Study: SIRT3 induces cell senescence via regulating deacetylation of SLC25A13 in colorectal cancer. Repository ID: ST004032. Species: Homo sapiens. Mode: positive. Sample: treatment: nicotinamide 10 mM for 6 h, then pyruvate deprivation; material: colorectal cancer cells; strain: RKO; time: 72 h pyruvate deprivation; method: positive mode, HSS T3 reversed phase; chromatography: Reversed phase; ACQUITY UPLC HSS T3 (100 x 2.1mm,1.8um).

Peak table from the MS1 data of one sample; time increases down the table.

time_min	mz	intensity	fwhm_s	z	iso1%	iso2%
8.77	227.1744	5.6e5	5	-	-	-
8.77	142.1221	5.6e5	5	-	-	-
8.77	475.3236	5.0e5	5	-	-	-
8.77	705.4703	4.6e5	8	-	-	-
8.77	86.0061	4.3e5	7	-	-	-
8.77	303.1723	3.7e5	4	-	-	-
8.77	206.0473	3.6e5	4	-	-	-
8.77	769.5117	3.4e5	7	-	-	-
8.77	659.8987	3.4e5	9	-	-	-
8.79	283.7161	7.2e5	5	-	-	-
8.79	200.0909	5.0e5	5	-	-	-
8.79	110.5216	4.1e5	7	-	-	-
8.79	786.1588	3.6e5	36	-	-	-
8.80	184.0597	1.7e6	5	-	-	-
8.80	186.1481	9.2e5	4	-	-	-
8.80	172.0056	5.7e5	5	-	-	-
8.80	242.0647	4.3e5	5	-	-	-
8.80	369.1460	3.8e5	5	-	-	-
8.80	845.8614	3.2e5	14	-	-	-
8.82	483.1523	8.7e5	5	-	-	-
8.82	224.0730	4.5e5	4	-	-	-
8.82	779.8787	4.0e5	32	-	-	-
8.82	167.0121	3.4e5	110	-	-	-
8.84	642.1867	1.3e6	5	1	36	-
8.84	160.0420	1.2e6	5	-	-	-
8.84	270.0393	8.5e5	5	-	-	-
8.84	322.5950	7.8e5	6	-	-	-
8.84	259.0735	5.7e5	5	-	-	-
8.84	202.0525	3.8e5	4	-	-	-
8.85	248.0576	2.9e6	5	1	9	-
8.85	156.0649	1.0e6	7	-	-	-
8.85	263.0836	9.6e5	6	-	-	-
8.85	272.1302	5.3e5	5	-	-	-
8.87	319.0943	6.7e5	5	-	-	-
8.87	241.2025	5.9e5	4	-	-	-
8.87	704.9693	3.5e5	3	-	-	-
8.89	291.1148	6.5e5	4	-	-	-
8.89	97.9914	4.5e5	119	-	-	-
8.89	183.1009	4.2e5	8	-	-	-
8.90	351.1897	9.6e5	6	1	21	-
